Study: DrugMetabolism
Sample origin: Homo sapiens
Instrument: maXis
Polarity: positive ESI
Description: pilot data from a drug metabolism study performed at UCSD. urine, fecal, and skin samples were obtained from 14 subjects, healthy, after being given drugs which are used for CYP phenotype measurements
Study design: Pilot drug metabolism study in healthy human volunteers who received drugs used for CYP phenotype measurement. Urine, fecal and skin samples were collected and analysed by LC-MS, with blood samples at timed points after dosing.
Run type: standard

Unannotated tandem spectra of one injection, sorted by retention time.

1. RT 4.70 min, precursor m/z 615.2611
strong (>30%): 337.105 338.107
medium (5-30%): 229.074 248.976 329.942 426.263 432.003 461.971 469.681 552.967 570.300 585.039
weak (<5%): 159.102 207.097 234.959 423.278 445.251 496.768

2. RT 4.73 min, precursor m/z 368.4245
strong (>30%): 366.141 368.426
medium (5-30%): 216.017 253.112 255.039 269.005 286.990 365.137
weak (<5%): 149.126 239.126 247.085 252.097 323.979 331.022 341.035

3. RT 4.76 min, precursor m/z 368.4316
strong (>30%): 366.141
medium (5-30%): 145.008 244.102 248.997 265.067 300.170 302.933 335.037 338.842 363.901 366.193
weak (<5%): 269.114 279.130

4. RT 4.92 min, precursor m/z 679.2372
strong (>30%): 337.107 365.136 366.139
medium (5-30%): 338.107 367.134
weak (<5%): 339.115

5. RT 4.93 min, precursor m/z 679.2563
strong (>30%): 337.104 365.136 366.139
weak (<5%): 243.095

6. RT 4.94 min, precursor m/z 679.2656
strong (>30%): 337.105 365.136
medium (5-30%): 366.138
weak (<5%): 338.112

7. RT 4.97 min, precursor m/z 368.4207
strong (>30%): 366.140
medium (5-30%): 85.097 112.008 117.089 193.022 325.327 332.292 335.196 351.354 366.293

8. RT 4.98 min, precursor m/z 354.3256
strong (>30%): 313.290 331.303
medium (5-30%): 95.013 111.060 113.072 115.055 117.060 195.219 221.144 311.275 312.989 314.296 317.012 327.930 330.885 332.307 333.317 349.311

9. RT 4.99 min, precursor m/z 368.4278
strong (>30%): 366.137 368.427
medium (5-30%): 184.071 309.182
weak (<5%): 233.080 242.943 244.103 258.004 345.746

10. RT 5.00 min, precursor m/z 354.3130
strong (>30%): 314.296 331.304 332.305
medium (5-30%): 77.996 93.032 95.012 111.059 113.022 126.133 127.021 131.083 141.093 204.000 261.234 307.010 313.293 332.684 346.860

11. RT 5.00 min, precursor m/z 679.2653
strong (>30%): 337.106 365.136 366.139
medium (5-30%): 338.108

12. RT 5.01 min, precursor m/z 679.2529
strong (>30%): 337.105 365.136
medium (5-30%): 338.107 366.142

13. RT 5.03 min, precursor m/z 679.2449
strong (>30%): 337.105 365.137 366.140
medium (5-30%): 338.106

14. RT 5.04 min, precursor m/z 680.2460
strong (>30%): 337.104 365.137
medium (5-30%): 338.108 366.139

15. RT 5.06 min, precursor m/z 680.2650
strong (>30%): 337.107 365.135
medium (5-30%): 338.107 366.140
weak (<5%): 367.141

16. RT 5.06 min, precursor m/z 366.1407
strong (>30%): 366.139
weak (<5%): 163.076 171.998 181.075 243.100

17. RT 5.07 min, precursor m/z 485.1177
strong (>30%): 485.112
medium (5-30%): 129.055 164.075 370.264 413.289 483.332
weak (<5%): 141.969 173.085 219.005 268.985 347.195 351.251 363.105 369.291 442.217 444.982 447.367 470.338

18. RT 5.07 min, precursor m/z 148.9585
strong (>30%): 105.030 148.960

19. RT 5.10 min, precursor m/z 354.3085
strong (>30%): 331.302
medium (5-30%): 76.999 86.101 95.082 159.127 169.147 218.998 251.041 279.911 295.281 301.973 303.275 313.296 314.296 315.287 332.307 352.121 352.256

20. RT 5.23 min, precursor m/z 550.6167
strong (>30%): 550.625
medium (5-30%): 337.102 338.112
weak (<5%): 137.000 187.109 233.091 234.026 246.991 300.295 306.141 355.063 383.278 389.906 446.762 481.795 529.010 546.510 548.526

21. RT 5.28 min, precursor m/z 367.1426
strong (>30%): 365.136
medium (5-30%): 367.147

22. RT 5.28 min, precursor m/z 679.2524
strong (>30%): 337.104 365.136 366.139
medium (5-30%): 338.106

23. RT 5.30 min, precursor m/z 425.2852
strong (>30%): 425.286
medium (5-30%): 110.101 123.040 129.089 180.987 193.970 200.008 237.047 263.090 308.854 330.028 333.126 349.172 365.138 381.064 382.057 406.333 407.374

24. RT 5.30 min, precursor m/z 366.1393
strong (>30%): 366.138
weak (<5%): 215.113 217.030 236.901 236.934 244.091 304.048 324.067 324.371 328.954

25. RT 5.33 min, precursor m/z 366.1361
strong (>30%): 366.139
medium (5-30%): 243.097
weak (<5%): 163.074 207.060 306.209 317.948 364.364

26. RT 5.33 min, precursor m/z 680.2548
strong (>30%): 337.106 365.136
medium (5-30%): 338.113 366.138

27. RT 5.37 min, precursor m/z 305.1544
strong (>30%): 305.156
medium (5-30%): 169.951 249.114 285.904
weak (<5%): 89.020 301.069

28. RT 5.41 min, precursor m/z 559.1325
strong (>30%): 559.133
weak (<5%): 166.059 233.073 284.019 284.050 296.200 312.773 337.105 353.333 358.088 373.097 390.967 447.104 527.181 533.313 538.372 545.302 557.267

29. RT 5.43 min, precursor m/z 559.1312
strong (>30%): 559.129
medium (5-30%): 132.990 223.067 285.023 337.101 358.092 372.114 543.426
weak (<5%): 225.142 229.100 269.967 276.182 357.063 426.977 447.107 455.980 536.338 556.435

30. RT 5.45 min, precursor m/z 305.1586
strong (>30%): 305.156
medium (5-30%): 114.084 137.127 186.047 197.082 303.187
